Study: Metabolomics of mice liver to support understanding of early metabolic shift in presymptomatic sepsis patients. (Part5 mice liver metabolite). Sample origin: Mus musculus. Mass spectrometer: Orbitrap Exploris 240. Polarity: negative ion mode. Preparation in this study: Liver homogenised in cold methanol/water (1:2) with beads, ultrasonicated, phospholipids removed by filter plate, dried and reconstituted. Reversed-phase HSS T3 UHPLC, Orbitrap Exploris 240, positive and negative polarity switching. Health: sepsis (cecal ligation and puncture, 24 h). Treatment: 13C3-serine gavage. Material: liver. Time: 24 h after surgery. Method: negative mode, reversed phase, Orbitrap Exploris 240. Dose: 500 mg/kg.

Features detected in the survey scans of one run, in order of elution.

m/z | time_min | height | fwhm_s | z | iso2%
114.939 | 1.02 | 7.4e4 | 3 | - | -
336.784 | 1.02 | 7.1e4 | 3 | - | -
328.880 | 1.02 | 6.7e4 | 3 | - | -
148.900 | 1.02 | 5.9e4 | 3 | - | -
192.889 | 1.02 | 5.5e4 | 3 | - | -
85.947 | 1.02 | 5.4e4 | 4 | - | -
179.936 | 1.03 | 2.0e5 | 52 | - | -
129.936 | 1.03 | 1.9e5 | 4 | - | -
180.862 | 1.03 | 1.7e5 | 3 | - | -
178.865 | 1.03 | 1.2e5 | 3 | - | -
100.934 | 1.03 | 1.0e5 | 4 | - | -
182.860 | 1.03 | 9.0e4 | 3 | - | -
173.926 | 1.03 | 8.7e4 | 4 | - | -
303.913 | 1.03 | 8.4e4 | 15 | - | -
126.881 | 1.04 | 8.5e4 | 2 | - | -
343.994 | 1.04 | 7.7e4 | 3 | - | -
226.966 | 1.05 | 1.1e5 | 3 | - | -
84.991 | 1.06 | 8.9e4 | 3 | - | -
178.880 | 1.07 | 3.3e5 | 3 | - | -
121.913 | 1.07 | 1.8e5 | 2 | - | -
232.130 | 1.07 | 1.4e5 | 3 | - | -
258.916 | 1.07 | 1.1e5 | 3 | - | -
342.877 | 1.07 | 6.9e4 | 3 | - | -
192.929 | 1.07 | 5.4e4 | 8 | - | -
348.843 | 1.07 | 5.3e4 | 3 | - | -
176.936 | 1.08 | 3.7e5 | 3 | - | -
194.947 | 1.08 | 2.0e5 | 3 | - | -
159.869 | 1.08 | 1.8e5 | 2 | - | -
196.894 | 1.08 | 1.2e5 | 5 | - | -
98.974 | 1.08 | 1.2e5 | 3 | - | -
140.012 | 1.10 | 3.7e5 | 3 | - | -
259.022 | 1.10 | 3.0e5 | 5 | - | -
273.038 | 1.10 | 1.2e5 | 4 | - | -
258.039 | 1.10 | 9.9e4 | 3 | - | -
216.135 | 1.11 | 3.5e5 | 3 | - | -
225.062 | 1.11 | 3.0e5 | 4 | - | -
138.860 | 1.11 | 1.3e5 | 5 | - | -
289.033 | 1.11 | 1.2e5 | 4 | - | -
161.850 | 1.12 | 3.8e5 | 3 | - | -
125.873 | 1.12 | 3.7e5 | 3 | - | -
209.834 | 1.12 | 3.7e5 | 3 | - | -
191.995 | 1.12 | 2.6e5 | 3 | - | -
127.870 | 1.12 | 1.5e5 | 3 | - | -
99.009 | 1.12 | 1.5e5 | 5 | - | -
243.966 | 1.12 | 1.5e5 | 3 | - | -
201.071 | 1.12 | 1.2e5 | 4 | - | -
219.845 | 1.12 | 1.1e5 | 3 | - | -
260.125 | 1.12 | 1.0e5 | 3 | - | -
203.087 | 1.12 | 8.6e4 | 10 | - | -
171.006 | 1.12 | 8.5e4 | 3 | - | -
203.074 | 1.12 | 8.0e4 | 7 | - | -
209.030 | 1.13 | 3.8e5 | 4 | - | -
257.819 | 1.13 | 3.0e5 | 2 | - | -
255.822 | 1.13 | 2.9e5 | 3 | - | -
300.049 | 1.13 | 2.8e5 | 4 | - | -
88.040 | 1.13 | 2.7e5 | 4 | - | -
87.009 | 1.13 | 2.6e5 | 5 | - | -
79.957 | 1.13 | 2.4e5 | 3 | - | -
269.938 | 1.13 | 2.3e5 | 3 | - | -
115.004 | 1.13 | 1.5e5 | 4 | - | -
223.932 | 1.13 | 1.2e5 | 3 | - | -
114.020 | 1.13 | 7.8e4 | 4 | - | -
113.036 | 1.13 | 7.2e4 | 3 | - | -
432.088 | 1.14 | 3.1e5 | 3 | - | -
178.815 | 1.14 | 2.8e5 | 3 | - | -
176.817 | 1.14 | 1.9e5 | 3 | - | -
180.813 | 1.14 | 1.4e5 | 3 | - | -
294.052 | 1.14 | 1.3e5 | 2 | - | -
246.146 | 1.14 | 8.9e4 | 4 | - | -
85.947 | 1.14 | 8.1e4 | 9 | - | -
272.958 | 1.14 | 8.0e4 | 3 | - | -
191.067 | 1.15 | 3.6e5 | 3 | - | -
103.004 | 1.15 | 3.2e5 | 5 | - | -
129.936 | 1.15 | 3.0e5 | 7 | - | -
142.944 | 1.15 | 2.9e5 | 4 | - | -
108.012 | 1.15 | 1.9e5 | 3 | - | -
122.976 | 1.15 | 1.7e5 | 4 | - | -
205.035 | 1.15 | 1.7e5 | 5 | - | -
133.014 | 1.15 | 1.5e5 | 8 | - | -
140.986 | 1.15 | 1.5e5 | 4 | - | -
158.931 | 1.15 | 1.4e5 | 3 | - | -
310.941 | 1.15 | 1.2e5 | 3 | - | -
144.952 | 1.15 | 1.1e5 | 3 | - | -
203.937 | 1.15 | 8.9e4 | 7 | - | -
289.152 | 1.15 | 8.8e4 | 3 | - | -
211.001 | 1.15 | 8.6e4 | 2 | - | -
173.009 | 1.15 | 7.6e4 | 3 | - | -
176.942 | 1.15 | 7.5e4 | 6 | - | -
181.029 | 1.15 | 6.7e4 | 3 | - | -
142.937 | 1.15 | 6.0e4 | 5 | - | -
99.926 | 1.15 | 5.9e4 | 5 | - | -
207.924 | 1.15 | 5.9e4 | 3 | - | -
113.942 | 1.15 | 5.8e4 | 6 | - | -
155.937 | 1.15 | 5.2e4 | 6 | - | -
161.057 | 1.16 | 2.8e5 | 3 | - | -
218.078 | 1.16 | 2.5e5 | 3 | - | -
201.052 | 1.16 | 2.0e5 | 3 | - | -
221.903 | 1.16 | 1.8e5 | 3 | - | -
177.913 | 1.16 | 1.8e5 | 3 | - | -
274.974 | 1.16 | 1.4e5 | 2 | - | -
